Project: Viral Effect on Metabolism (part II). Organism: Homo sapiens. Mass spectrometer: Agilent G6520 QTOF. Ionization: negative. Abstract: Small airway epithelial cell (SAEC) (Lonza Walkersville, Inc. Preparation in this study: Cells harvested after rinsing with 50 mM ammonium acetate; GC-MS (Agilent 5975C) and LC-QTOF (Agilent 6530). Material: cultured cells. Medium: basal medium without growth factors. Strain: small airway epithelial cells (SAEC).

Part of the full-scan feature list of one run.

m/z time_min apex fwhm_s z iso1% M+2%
426.940 9.94 1.4e3 59 - - -
253.027 9.94 1.3e3 6 - - -
559.125 9.96 3.0e3 80 1 28 -
1136.250 9.96 2.6e3 81 - - -
571.102 9.96 2.1e3 82 - - -
1192.212 9.96 1.8e3 78 - - -
205.018 9.96 1.6e3 31 - - -
891.140 9.96 1.2e3 79 - - -
522.280 9.96 1.1e3 13 - - -
432.948 9.98 3.1e3 81 - - -
1052.041 9.98 1.5e3 68 - - -
550.863 9.98 1.2e3 19 - - -
221.013 9.99 3.1e3 22 - - -
631.058 9.99 1.7e3 86 - - -
168.964 9.99 1.5e3 13 - - -
514.148 9.99 1.1e3 21 - - -
250.969 10.01 1.2e3 12 - - -
465.021 10.03 2.3e3 20 - - -
831.183 10.03 1.8e3 40 - - -
467.018 10.03 1.7e3 10 - - -
752.986 10.03 1.3e3 63 - - -
253.071 10.03 1.3e3 11 - - -
750.988 10.03 1.2e3 15 - - -
1137.246 10.04 2.6e3 80 1 43 -
695.028 10.04 2.4e3 15 - - -
693.029 10.04 2.2e3 15 - - -
931.360 10.04 1.8e3 63 1 42 -
491.142 10.04 1.3e3 37 - - -
487.001 10.04 1.3e3 10 - - -
111.006 10.04 1.3e3 10 - - -
456.992 10.04 1.1e3 17 - - -
429.044 10.06 3.2e3 10 - - -
446.074 10.06 2.4e3 57 - - -
458.977 10.06 1.7e3 17 - - -
953.108 10.06 1.3e3 6 - - -
721.052 10.06 1.3e3 10 - - -
764.112 10.06 1.1e3 6 - - -
193.008 10.08 3.5e3 17 - - -
667.143 10.08 2.6e3 9 - - -
895.149 10.08 2.4e3 9 1 32 82
253.031 10.08 1.9e3 9 - - -
461.050 10.08 1.8e3 22 - - -
461.113 10.08 1.6e3 11 - - -
955.114 10.08 1.4e3 8 - - -
460.971 10.08 1.3e3 12 - - -
190.994 10.08 1.3e3 19 - - -
669.138 10.08 1.2e3 7 - - -
262.065 10.08 1.1e3 10 - - -
459.054 10.09 3.9e3 27 - - -
399.034 10.09 3.8e3 19 - - -
483.021 10.09 2.3e3 10 - - -
689.124 10.09 1.9e3 9 - - -
719.065 10.09 1.9e3 10 - - -
706.153 10.09 1.9e3 22 - - -
481.035 10.09 1.8e3 20 - - -
1157.238 10.09 1.4e3 8 - - -
1155.228 10.09 1.4e3 8 - - -
565.023 10.09 1.3e3 7 - - -
619.082 10.09 1.2e3 56 - - -
393.069 10.11 2.4e3 11 - - -
691.186 10.11 2.2e3 7 - - -
923.175 10.11 1.8e3 15 - - -
979.143 10.11 1.5e3 8 - - -
417.056 10.11 1.3e3 4 - - -
708.146 10.11 1.2e3 8 - - -
751.220 10.11 1.1e3 11 - - -
225.079 10.11 1.1e3 12 - - -
631.166 10.13 3.9e3 10 1 27 -
453.091 10.13 3.2e3 11 - - -
921.186 10.13 2.9e3 5 - - -
535.107 10.13 2.3e3 6 - - -
663.092 10.13 2.3e3 14 - - -
659.114 10.13 2.1e3 17 - - -
869.265 10.13 1.9e3 11 1 43 -
891.246 10.13 1.6e3 10 - - -
713.166 10.13 1.5e3 8 - - -
477.046 10.13 1.2e3 8 - - -
705.062 10.13 1.1e3 18 - - -
1097.271 10.14 2.7e3 15 1 48 -
1183.256 10.14 1.4e3 27 1 54 -
968.215 10.14 1.1e3 7 - - -
599.093 10.14 1.1e3 8 - - -
1099.299 10.16 2.0e3 5 - - -
715.149 10.16 1.9e3 11 - - -
405.037 10.16 1.6e3 5 - - -
775.225 10.16 1.3e3 13 - - -
692.172 10.16 1.1e3 10 - - -
909.380 10.18 2.0e3 41 - - -
595.133 10.18 1.7e3 5 - - -
263.019 10.18 1.4e3 8 - - -
286.105 10.18 1.1e3 12 - - -
301.091 10.19 2.3e3 12 - - -
1181.265 10.19 1.9e3 17 - - -
435.123 10.19 1.7e3 11 - - -
315.109 10.19 1.4e3 17 - - -
306.070 10.19 1.3e3 13 - - -
1035.304 10.19 1.2e3 30 - - -
965.136 10.19 1.1e3 17 - - -
663.172 10.21 1.9e3 9 1 42 -
405.139 10.21 1.2e3 30 - - -
484.101 10.23 3.6e3 33 - - -
765.160 10.24 3.7e3 30 - - -
255.107 10.24 3.4e3 52 - - -
693.266 10.24 2.6e3 29 1 31 -
515.170 10.24 1.7e3 12 - - -
650.302 10.24 1.5e3 62 - - -
1169.460 10.24 1.3e3 18 - - -
404.095 10.24 1.2e3 25 - - -
322.087 10.26 2.5e3 34 - - -
235.180 10.26 1.4e3 19 - - -
1049.201 10.26 1.3e3 25 - - -
947.216 10.26 1.2e3 24 - - -
1099.318 10.28 2.2e3 17 - - -
455.167 10.28 1.9e3 36 - - -
715.244 10.28 1.7e3 27 - - -
719.394 10.28 1.2e3 12 - - -
813.096 10.28 1.1e3 14 - - -
617.126 10.28 1.1e3 12 - - -
417.069 10.29 1.7e3 28 - - -
522.154 10.29 1.6e3 28 - - -
566.107 10.29 1.4e3 25 - - -
705.383 10.29 1.3e3 13 - - -
209.071 10.29 1.2e3 18 - - -
650.194 10.29 1.2e3 31 - - -
569.030 10.29 1.2e3 13 - - -
651.295 10.29 1.1e3 9 - - -
795.200 10.31 1.7e3 13 - - -
687.123 10.31 1.4e3 15 - - -
154.946 10.31 1.4e3 24 - - -
775.241 10.31 1.3e3 9 - - -
195.081 10.31 1.3e3 16 - - -
1028.223 10.31 1.1e3 23 - - -
943.228 10.33 2.7e3 22 1 39 -
322.084 10.33 2.4e3 7 - - -
1021.331 10.33 2.0e3 32 - - -
1041.043 10.33 1.7e3 22 - - -
514.142 10.33 1.5e3 20 - - -
595.143 10.33 1.3e3 22 - - -
552.119 10.33 1.3e3 34 - - -
582.171 10.33 1.2e3 19 - - -
1041.314 10.34 3.6e3 26 1 43 -
862.239 10.34 2.4e3 26 - - -
761.248 10.34 1.8e3 32 - - -
1003.252 10.34 1.3e3 15 - - -
178.056 10.34 1.2e3 59 - - -
211.061 10.34 1.1e3 26 - - -
773.222 10.36 3.0e3 37 1 39 -
1168.322 10.36 1.9e3 6 - - -
1121.316 10.36 1.8e3 25 - - -
371.092 10.36 1.6e3 10 - - -
172.005 10.36 1.4e3 21 - - -
1034.305 10.36 1.2e3 30 - - -
219.081 10.36 1.2e3 33 - - -
335.067 10.38 3.3e3 32 - - -
236.077 10.38 1.7e3 24 - - -
281.248 10.38 1.7e3 108 - - -
479.184 10.38 1.6e3 32 - - -
879.189 10.38 1.2e3 25 - - -
849.145 10.39 2.5e3 31 - - -
684.160 10.39 2.5e3 32 - - -
663.170 10.39 2.5e3 15 - - -
909.271 10.39 1.5e3 12 1 68 -
968.202 10.39 1.4e3 25 - - -
953.345 10.39 1.4e3 27 - - -
623.136 10.39 1.2e3 18 - - -
281.098 10.41 2.8e3 28 - - -
470.117 10.41 2.5e3 37 - - -
997.351 10.41 2.2e3 30 1 40 -
946.221 10.41 2.0e3 26 - - -
456.198 10.41 1.7e3 27 - - -
485.098 10.41 1.7e3 33 - - -
825.181 10.41 1.7e3 28 - - -
241.219 10.41 1.6e3 13 - - -
780.028 10.41 1.3e3 246 - - -
617.130 10.41 1.2e3 7 - - -
775.225 10.41 1.1e3 8 - - -
969.194 10.41 1.1e3 23 - - -
205.060 10.41 1.1e3 30 - - -
1122.318 10.41 1.1e3 19 - - -
451.161 10.43 3.4e3 37 - - -
241.092 10.43 3.1e3 30 - - -
337.056 10.43 2.9e3 8 - - -
1033.304 10.43 2.4e3 31 - - -
535.126 10.43 2.2e3 27 - - -
1027.221 10.43 2.0e3 25 - - -
506.082 10.43 2.0e3 39 - - -
1169.455 10.43 1.2e3 10 - - -
930.255 10.44 2.2e3 26 - - -
1146.281 10.46 2.2e3 26 1 77 -
795.207 10.46 1.6e3 19 - - -
766.161 10.46 1.2e3 26 - - -
769.139 10.46 1.1e3 22 - - -
509.053 10.46 1.1e3 14 - - -
967.194 10.48 3.1e3 29 - - -
671.173 10.48 1.5e3 16 - - -
623.139 10.48 1.2e3 10 - - -
1190.308 10.48 1.1e3 7 - - -
866.218 10.48 1.1e3 23 - - -
908.267 10.49 3.3e3 30 - - -
887.197 10.49 1.8e3 28 - - -
